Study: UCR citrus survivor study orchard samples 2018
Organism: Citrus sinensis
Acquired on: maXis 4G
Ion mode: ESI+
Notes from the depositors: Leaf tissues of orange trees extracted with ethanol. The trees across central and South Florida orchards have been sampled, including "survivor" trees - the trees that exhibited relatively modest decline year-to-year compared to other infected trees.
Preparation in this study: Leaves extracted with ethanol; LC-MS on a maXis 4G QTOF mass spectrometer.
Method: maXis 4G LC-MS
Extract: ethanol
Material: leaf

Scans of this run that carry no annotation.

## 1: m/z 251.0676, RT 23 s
104.8983 4
115.0389 4
116.0688 6
120.0658 4
129.9879 4
132.0017 5
136.0615 7
138.0564 4
140.0154 10
146.0492 6
146.9598 4
158.0246 4
162.0878 6
163.0639 4
165.0725 4
166.9781 5
186.0180 9
187.0252 4
192.0702 4
195.0512 4
195.1553 5
204.0328 9
215.0293 4
229.0875 4
237.0416 4
248.0356 4
249.1159 4
251.0685 100

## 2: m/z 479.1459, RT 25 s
121.0644 3
136.0611 4
152.1054 2
166.0858 3
221.0912 2
229.0815 2
230.0890 3
251.0675 100
252.0710 17
253.0686 4
259.0933 3
261.0586 5
268.1045 5
269.0777 20
289.0905 10

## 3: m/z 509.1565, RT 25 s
113.0338 2
133.1032 3
136.0634 8
137.0666 3
163.0607 4
166.0845 3
177.0529 7
185.0449 3
187.0411 2
229.0872 5
251.0671 44
252.0734 10
259.0995 5
260.0910 4
261.1029 7
265.0851 5
268.1031 7
269.0743 8
281.0788 100
282.0813 23
283.0774 3
289.0866 6
291.0651 3
299.0897 18
301.0958 3
305.1230 3
319.0968 2
327.1595 4

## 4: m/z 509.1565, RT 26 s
120.0801 2
127.0386 2
136.0595 9
165.0532 2
177.0540 2
182.0788 3
229.0799 4
243.0457 2
251.0677 40
252.0757 6
259.0996 3
261.0997 3
268.1017 7
269.0796 6
281.0789 100
282.0824 14
283.0887 2
289.0890 10
299.0884 17
300.0886 2
305.1078 3
311.1182 3
313.1474 3
319.1030 4
327.1556 5
349.1407 3
401.1165 2

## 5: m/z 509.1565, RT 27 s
136.0628 11
165.0538 3
166.0938 2
177.0548 3
178.0570 4
182.0800 4
203.0479 3
229.0866 4
231.0920 2
245.0788 3
251.0691 41
252.0691 3
259.0995 7
260.0988 3
262.1080 4
265.0875 3
268.1046 12
269.0769 7
281.0786 100
282.0817 16
283.0934 3
287.1106 3
289.0901 9
299.0909 17
300.0946 4
311.1036 3
319.0975 4
327.1616 3

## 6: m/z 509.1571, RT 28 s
120.0792 5
136.0609 15
145.0267 2
177.0563 4
182.0803 5
229.0876 7
251.0180 2
251.0679 28
252.0722 10
259.0941 3
260.1027 5
261.1044 4
265.0857 4
268.1040 12
269.0756 5
271.0950 2
281.0785 100
282.0829 17
283.0902 3
289.0906 15
299.0880 14
300.0952 3
319.1031 2
327.1595 6

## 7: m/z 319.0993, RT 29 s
86.0976 12
105.0323 20
121.0622 15
135.0827 13
138.0558 46
140.0712 22
143.1171 13
158.0777 28
160.0913 15
177.0493 14
185.0125 12
187.0411 16
201.0518 15
227.0686 12
229.0927 22
234.9864 14
243.1039 15
259.0962 79
260.0995 12
269.1414 23
275.0174 14
277.0381 12
281.0796 58
299.0851 20
302.0648 13
315.1043 27
317.0871 14
319.1016 100

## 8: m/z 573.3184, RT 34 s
81.0302 22
85.0270 6
120.0812 5
125.0571 30
163.1476 9
183.0945 5
203.0267 7
229.0848 10
239.0653 6
243.1702 34
244.9983 6
245.0330 6
259.0966 8
261.0590 5
271.0944 8
289.0891 9
290.0883 7
291.0707 10
297.1073 8
305.0727 8
305.1195 6
327.1582 40
328.1604 13
345.2386 100
346.2426 22
349.1410 74
350.1473 7
571.1461 7

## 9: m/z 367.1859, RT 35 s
81.0703 4
85.0258 5
104.0661 4
120.0710 4
127.0376 5
127.0849 8
130.0692 4
139.0950 5
145.0482 7
147.1140 4
153.1326 4
155.0880 6
160.0773 25
161.0821 5
188.0924 10
234.9874 14
245.1026 7
254.0777 4
259.0427 4
271.0897 4
275.0176 12
289.0904 6
320.7462 6
321.0298 11
322.1259 11
365.1046 20
365.1868 9
367.1877 100

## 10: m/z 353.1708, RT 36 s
85.0110 2
86.0585 4
91.0377 2
116.0696 2
123.0540 2
127.0412 2
128.0408 2
133.0649 3
143.0043 3
145.0499 2
148.0755 36
149.0773 3
159.0345 3
160.0751 81
161.0786 5
185.0126 6
191.1155 14
199.0077 2
203.0266 6
245.0391 4
269.0772 2
310.1291 21
311.1291 7
322.1290 25
323.1268 2
349.0540 2
351.1577 2
353.1721 100

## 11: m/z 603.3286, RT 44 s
81.0302 16
83.0462 6
125.0573 16
163.1462 5
177.0512 6
181.0455 6
182.0444 5
183.0999 10
213.0448 6
243.1725 42
244.1745 11
259.0959 21
260.0995 11
261.1795 6
269.0646 5
281.0802 15
287.0688 10
287.1109 11
289.0885 17
327.1594 76
328.1612 20
337.0875 8
345.2389 93
346.2404 21
347.1378 6
349.1417 100
350.1401 10
365.1165 5

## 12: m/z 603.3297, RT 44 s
81.0298 12
125.0573 11
126.0617 5
162.0588 5
171.0814 5
177.0603 6
203.0547 7
214.0648 6
227.0706 6
229.0872 6
243.0462 9
243.1710 45
259.0932 21
260.1021 8
271.0970 8
281.0783 9
287.0724 6
287.1105 11
289.0883 30
290.0844 8
327.1580 59
328.1671 12
345.1938 6
345.2414 100
346.2487 21
347.2456 7
349.1429 72
374.1166 6

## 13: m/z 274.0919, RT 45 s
83.0509 45
98.9739 42
105.0323 60
125.0618 60
128.0696 65
144.0786 66
147.0656 37
148.0821 39
153.0492 39
159.0637 38
168.0458 41
188.0932 37
190.1051 98
197.1150 44
200.9443 37
200.9967 46
202.0793 51
220.0774 43
225.1117 41
227.0628 59
227.0853 54
229.0880 81
242.0597 44
249.0242 38
256.0942 68
256.1353 100
259.0940 83
274.0929 82

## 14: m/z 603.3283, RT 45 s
81.0303 12
125.0528 9
177.0522 8
183.0991 7
229.0494 6
229.0843 10
239.0675 10
243.0520 8
243.1715 54
244.1738 6
259.0977 17
282.0903 7
285.1068 10
287.0738 8
287.1061 5
289.0908 34
289.1170 10
299.0874 5
300.0952 7
327.1589 64
328.1661 7
337.0489 9
345.2420 100
346.2375 15
349.1414 93
350.1418 18
512.1724 6
517.1195 5

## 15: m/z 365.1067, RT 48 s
82.0731 13
84.0792 13
85.0295 21
106.0704 15
113.0228 14
119.0805 12
127.0554 14
141.0215 13
141.0661 13
145.0518 32
149.0621 14
159.0783 14
160.0693 12
200.9459 17
203.0468 34
206.0447 20
229.0804 17
231.9597 12
235.1013 13
249.0576 18
259.0797 16
265.0737 12
282.0083 12
330.1436 14
357.1849 15
363.1266 15
363.2004 18
365.1053 100

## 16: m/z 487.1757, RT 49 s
120.0795 3
166.0859 6
189.0517 2
201.0535 3
205.0498 5
217.0473 3
227.0704 3
229.0480 14
229.0859 24
230.0893 4
243.1022 9
245.1202 3
259.0436 3
259.0961 100
260.0992 22
261.0574 2

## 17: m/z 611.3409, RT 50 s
138.0514 4
144.0067 3
157.0757 3
169.0503 4
177.0502 5
215.0491 4
229.0835 4
243.0439 15
259.0981 9
261.0410 4
271.0768 6
287.0729 20
287.1063 4
289.0894 100
290.0910 10
291.0990 5
305.0833 3
313.1417 3
337.0704 3
347.0907 3
349.1333 15
350.1420 19
351.1395 4
387.1299 4
394.0927 3
404.0899 3
405.1185 3
511.1282 5

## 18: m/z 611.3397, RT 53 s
144.0985 2
145.0287 3
159.0354 3
188.0736 4
227.0691 4
229.0843 6
230.0884 3
243.0487 10
271.0961 3
287.0748 27
287.1126 7
289.0506 2
289.0889 100
290.0901 7
298.1265 2
301.0851 3
301.1238 4
313.1377 3
327.1592 2
328.0985 2
345.2426 4
347.1336 2
348.1058 2
349.1410 11
350.1457 14
351.0636 2
354.0448 2
408.1019 3

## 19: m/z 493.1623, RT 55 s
116.0726 4
145.0279 4
154.0521 6
166.0940 5
168.1018 7
177.0513 7
189.0541 7
205.0936 5
229.0826 21
230.0903 9
243.1023 5
245.1236 17
251.0688 15
257.0735 6
259.0903 6
261.1061 6
265.0833 100
265.1599 14
266.0843 7
266.1608 5
267.0987 40
267.1279 9
268.0982 5
269.0738 6
272.2409 6
285.1022 7
287.1101 5
311.1143 5

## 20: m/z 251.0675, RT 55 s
95.0476 2
101.0196 2
104.9982 2
105.0316 7
121.0329 2
123.0451 2
125.0186 2
146.0514 2
155.0008 2
157.9182 3
158.8523 2
162.0899 2
164.9878 2
169.9517 2
179.1407 3
189.0736 2
190.0707 2
191.1729 2
195.0560 2
201.0582 3
204.0360 2
221.0658 1
223.0447 3
229.0827 2
233.0780 1
234.0882 2
246.9356 2
251.0672 100

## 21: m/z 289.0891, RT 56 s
105.0016 3
130.0464 3
156.9469 3
175.0112 3
175.0376 4
187.1416 3
202.0700 4
212.0368 3
229.0853 47
230.0927 13
241.0564 3
242.0849 3
243.0490 24
243.0984 6
244.0463 4
244.1047 4
251.0699 23
257.0657 6
258.1082 3
265.0893 4
266.0705 19
269.0753 7
271.0793 4
275.0768 15
277.0675 4
285.0151 4
287.0708 3
289.0888 100

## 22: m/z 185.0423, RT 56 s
84.9603 15
86.0467 12
120.0433 13
121.0980 12
124.0360 11
126.0300 15
127.0504 10
128.0576 11
137.0214 12
138.0531 11
140.0687 20
141.9527 14
142.9608 11
143.0263 15
145.9316 13
152.0299 20
158.0783 11
160.9670 13
161.0350 25
161.9696 17
164.0082 19
166.0348 16
167.0728 11
170.0407 35
179.0449 25
179.9763 11
182.0525 12
185.0447 100

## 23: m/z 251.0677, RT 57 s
77.0411 2
105.0323 6
120.0444 1
129.0997 2
130.0219 2
136.0383 1
136.0600 4
137.0605 2
145.0406 2
146.0345 2
155.0024 2
166.0657 2
170.0975 1
175.1132 2
178.0714 3
189.0268 1
193.0237 2
193.1194 2
195.0679 2
207.0068 1
218.0611 2
223.0923 1
228.0240 2
229.0901 1
231.0987 2
235.1392 2
243.1634 1
251.0671 100

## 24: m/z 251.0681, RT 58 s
83.0535 2
83.0859 2
85.0282 1
91.0582 1
114.9730 1
116.0579 1
129.0193 1
136.0621 3
141.0541 1
146.9972 1
151.0463 2
152.0409 2
156.0750 1
160.0338 1
165.0580 1
177.0524 2
179.0729 1
190.0461 1
191.0667 1
193.0998 1
194.0408 1
195.0653 2
199.0693 1
216.0307 1
222.0619 2
229.0873 1
235.0879 1
251.0680 100

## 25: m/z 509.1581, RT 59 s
177.0539 4
185.0417 5
229.0868 6
251.0689 45
252.0698 6
265.0806 4
269.0799 6
281.0780 100
282.0813 16
283.0821 3
299.0892 21
300.0992 3

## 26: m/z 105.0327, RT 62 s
77.0349 17
87.0332 6
105.0330 100

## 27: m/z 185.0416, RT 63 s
84.9599 12
113.9640 11
116.9810 11
120.9611 10
129.0664 21
131.0453 9
131.0893 8
135.0101 11
138.0262 10
139.9512 10
140.0628 9
141.9607 4
147.0203 20
152.0269 11
155.9349 9
156.0145 14
156.0294 16
157.0621 9
159.0467 8
161.0299 12
161.1362 10
168.0507 10
168.0742 12
170.0440 41
182.0958 11
185.0419 100

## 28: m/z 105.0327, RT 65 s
77.0362 4
87.0077 4
87.0332 2
105.0320 100

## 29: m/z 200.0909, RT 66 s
108.0811 10
109.0681 7
123.0683 6
123.0813 9
125.0563 6
127.9932 6
128.9527 5
131.0464 7
136.0700 7
140.0711 23
144.0791 7
147.1226 5
148.0155 8
154.0307 11
156.0733 6
159.0026 7
161.0361 6
174.0508 6
176.0396 7
176.9710 7
182.0402 11
182.0840 9
182.1027 6
191.0377 6
191.0627 6
194.0183 6
197.0536 7
200.0937 100

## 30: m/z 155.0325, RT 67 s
81.0679 5
84.9584 8
93.0688 10
99.9766 7
109.0248 5
121.0380 10
126.0868 8
137.0231 100
137.0651 10
137.1394 4
152.0316 12
153.0721 7
155.0329 40

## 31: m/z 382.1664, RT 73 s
85.0281 4
90.0538 7
116.0345 3
127.0392 5
145.0259 3
145.0485 3
174.0919 3
184.0954 9
188.0551 3
189.0592 3
200.1058 3
202.0862 7
202.1059 7
203.0866 3
218.1160 13
220.1162 100
221.1194 7
228.0986 3
252.0734 16
253.0732 5
258.0766 3
271.0977 3
313.1436 14
344.2469 4
362.2543 11
380.1691 46
380.2218 6
380.2637 7

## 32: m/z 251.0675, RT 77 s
81.0701 9
82.0340 13
85.0262 21
89.1061 9
105.0172 17
105.0326 8
107.0606 9
110.0320 11
127.0083 8
127.0386 22
128.0388 9
129.0218 9
132.0509 14
157.0482 11
159.0840 11
160.0745 8
163.0408 20
172.0432 12
173.9128 12
177.0506 9
183.0190 8
187.0536 9
187.0750 11
187.1435 7
189.0538 16
204.0676 14
206.1600 8
251.0687 100

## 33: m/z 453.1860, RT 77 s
107.0869 1
117.0549 1
127.0388 3
143.0707 1
146.0575 1
151.0710 1
151.1169 2
160.0753 35
161.0754 3
162.0534 1
177.0526 3
184.0768 2
187.0380 1
188.0660 1
202.0826 5
205.1359 6
211.0751 6
213.0546 2
228.0865 1
229.0855 28
302.1197 2
364.1391 2
367.1898 2
408.1396 3
409.2008 5
451.1760 2
451.2101 2
453.1888 100

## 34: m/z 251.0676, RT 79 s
85.0280 5
86.0277 7
86.0972 6
87.0077 10
101.0132 5
113.0605 10
129.0649 5
137.0603 7
144.0516 9
145.0281 5
147.0401 12
149.0970 5
150.0557 9
158.0624 11
158.9929 5
160.1008 9
177.0528 8
186.0531 10
187.0781 5
203.0733 7
204.0728 7
217.0860 10
223.0717 7
230.0771 6
232.0322 5
233.1017 6
249.1291 10
251.0694 100

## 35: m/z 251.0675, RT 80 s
85.0283 11
85.0657 12
87.0326 12
98.0309 10
98.9747 10
105.0347 20
116.9630 12
120.0756 10
124.1133 10
126.0948 11
127.0376 18
131.0500 11
132.8966 10
134.0334 10
139.0407 11
145.0479 11
158.0583 13
187.0720 16
192.0125 13
196.1144 10
208.0628 11
208.1077 13
217.0418 16
221.0706 12
230.9854 16
242.1541 14
249.0553 10
251.0694 100

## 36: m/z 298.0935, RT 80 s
77.0377 2
105.0328 100
106.0357 7
123.0415 3
136.0616 62
137.0627 4
166.0842 3
175.0386 5
231.1038 2
233.1346 2
251.0547 4
298.0951 14

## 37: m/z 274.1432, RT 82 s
83.0487 3
115.0543 3
130.0496 5
144.0808 18
144.1045 2
146.0931 2
172.0752 23
173.0790 3
174.0894 5
176.0689 3
186.0531 3
190.1027 3
202.0862 60
203.0901 10
209.0827 3
216.1041 2
224.1057 5
226.0840 18
227.0805 2
229.0484 2
229.0889 2
231.0480 3
241.1080 5
256.1329 38
257.0836 3
257.1389 3
259.1081 3
274.1447 100

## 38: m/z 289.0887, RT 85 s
85.0296 4
116.0703 4
127.0378 11
144.0793 11
158.9960 4
172.0748 25
187.0362 3
193.0020 4
200.0697 8
201.0708 5
202.0868 36
214.0849 5
216.1006 8
229.0867 34
230.1168 53
231.0657 5
231.1201 12
232.0984 7
236.0894 12
243.0548 5
244.1281 4
251.0659 13
254.1082 4
259.1249 3
260.1263 4
272.0873 4
272.1279 29
289.0913 100

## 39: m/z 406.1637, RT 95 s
76.0207 6
98.0942 5
112.0766 5
116.0160 6
130.0491 5
140.0706 5
145.0268 10
156.0858 10
157.0688 7
162.0227 15
162.0543 16
174.0954 8
177.0535 18
179.0467 8
207.1405 5
216.0705 5
225.1502 5
233.0574 5
259.1110 100
260.1140 5
261.1071 6
277.1214 6
313.1198 7
331.1294 15
336.1261 5
391.1505 5
404.1850 5
406.1641 48

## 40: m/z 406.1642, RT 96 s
81.0689 5
116.0154 7
144.0100 10
145.0289 10
145.0621 5
156.0852 8
157.0683 8
162.0212 27
162.0535 15
163.0258 4
174.0927 10
177.0532 24
179.0511 7
199.0370 5
216.0707 7
233.0254 5
259.1106 100
260.1153 12
261.1090 7
262.1114 5
277.1232 4
279.1345 4
313.1182 7
331.1328 13
333.1476 5
388.1440 4
391.1487 4
406.1631 46

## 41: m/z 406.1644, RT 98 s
116.0166 8
117.0323 8
140.0701 10
141.0935 7
145.0267 17
149.0596 8
156.0850 9
156.1021 12
157.0663 12
162.0207 30
162.0543 23
163.0237 6
174.0549 6
174.0954 16
177.0541 100
178.0576 6
179.0473 6
199.0383 11
216.0698 6
228.1013 20
233.0284 18
246.1147 11
259.1115 100
260.1114 9
277.1220 8
279.1339 6
331.1290 13
406.1626 53

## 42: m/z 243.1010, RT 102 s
83.0511 4
86.0971 14
119.0861 3
127.0352 3
131.0487 33
132.1017 3
145.0631 5
158.9966 4
159.0447 14
160.0497 3
161.0605 5
161.1288 3
162.0603 3
173.0557 8
174.9696 4
175.0359 10
185.0573 10
187.0400 11
188.0417 4
189.0542 92
190.0602 11
201.0527 20
202.0583 8
203.0692 3
212.0826 3
213.0543 3
215.1047 3
243.1015 100

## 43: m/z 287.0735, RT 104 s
100.0741 3
123.9888 3
129.0838 3
159.0423 3
171.0901 3
173.0072 3
175.0408 4
180.1461 3
183.0596 3
195.0877 3
196.0766 4
197.0366 3
204.1184 3
209.0745 3
223.0902 8
225.0689 3
229.0605 3
229.0856 12
230.0872 5
231.1334 3
243.1350 3
269.1266 3
270.0912 3
270.1201 4
272.1296 3
274.0320 5
285.0880 3
287.0730 100

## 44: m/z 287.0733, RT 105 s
107.0869 7
121.1000 3
130.0506 6
131.0509 4
138.0880 3
147.0437 4
149.0558 4
157.0735 3
164.0701 3
165.1192 4
175.0843 8
185.0479 3
185.0943 5
186.1137 20
207.0769 3
219.0121 6
227.1330 4
229.0876 24
230.0945 4
244.1512 4
254.1116 3
256.9684 3
257.0651 4
259.0856 5
271.0739 5
271.1761 7
272.1381 3
287.0738 100

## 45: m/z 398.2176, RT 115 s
83.0484 5
85.0280 5
93.0682 5
95.0490 5
127.0364 7
130.0853 30
133.1008 4
143.0854 5
145.0263 7
145.0491 7
149.0969 5
151.0737 4
161.0612 5
174.0755 100
175.0794 9
177.0545 17
178.0563 4
201.1670 5
207.0604 6
217.1216 14
229.0960 4
235.0599 4
235.1326 9
239.1293 9
354.2304 8
372.9645 3
396.2078 6
398.2184 75

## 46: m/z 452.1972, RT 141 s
86.0954 17
109.1025 11
115.0847 15
119.0847 14
123.0444 12
123.1157 13
127.0371 17
133.1016 12
136.0706 15
143.1080 14
146.0688 14
157.0905 16
160.0770 14
163.0587 11
165.0549 24
167.1069 12
207.1450 12
229.0860 22
243.1590 14
260.0987 20
311.1502 15
317.1196 16
408.6780 19
429.1954 20
429.6944 12
430.6995 10
444.1859 17
452.1949 100

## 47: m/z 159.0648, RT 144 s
84.0808 3
87.0059 4
99.0412 4
107.0851 3
117.0191 7
117.0562 4
118.0200 3
129.0663 4
141.0137 4
143.0018 4
159.0650 100

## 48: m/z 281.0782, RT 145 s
81.0704 13
95.0876 12
107.0812 10
109.0987 10
111.0455 8
112.9918 8
120.0439 10
126.0567 8
135.1131 14
137.0285 9
144.0829 9
149.0150 13
153.0912 10
157.0994 14
159.1166 8
160.0395 13
165.1424 10
184.1196 8
191.1863 13
192.1377 16
209.0099 15
219.0183 9
220.1223 11
227.9179 13
238.0043 9
239.0692 10
244.9953 9
281.0794 100

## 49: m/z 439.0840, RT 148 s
127.0415 3
135.1149 4
151.1101 3
159.0049 8
185.1137 3
191.0290 3
227.0504 4
229.1552 6
245.0623 3
259.0478 5
260.1286 6
271.0427 3
274.0731 9
275.0704 3
278.1372 4
289.0536 10
321.0541 6
355.1714 4
363.0683 10
395.0950 3
397.1814 7
407.0132 4
407.0595 47
408.0594 10
423.1649 5
437.1507 3
437.2149 7
439.0857 100

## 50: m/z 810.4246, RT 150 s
127.0416 4
145.0284 2
175.0386 3
177.0540 4
181.0512 2
202.0527 3
207.0686 4
306.1901 3
330.2655 3
332.0487 7
334.1872 3
347.0739 27
348.0776 4
348.2743 10
351.2105 5
484.2169 45
485.1007 4
485.2200 8
524.2557 3
552.2545 5
597.3190 3
694.3608 3
722.3571 2
765.4208 3
766.4293 2
782.4395 3
793.4016 5
810.4258 100

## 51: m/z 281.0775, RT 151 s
82.0712 7
85.0255 9
93.0704 12
98.9755 15
110.9747 8
119.0832 8
121.0959 9
123.1146 9
152.0749 8
158.0470 9
158.1055 8
164.0665 8
181.0525 9
182.0329 9
182.0859 10
191.0374 9
203.0128 8
205.1847 8
207.0751 10
211.1763 10
217.0822 8
218.0589 14
221.0808 10
222.1174 11
245.0816 8
261.1525 8
265.0629 11
281.0805 100
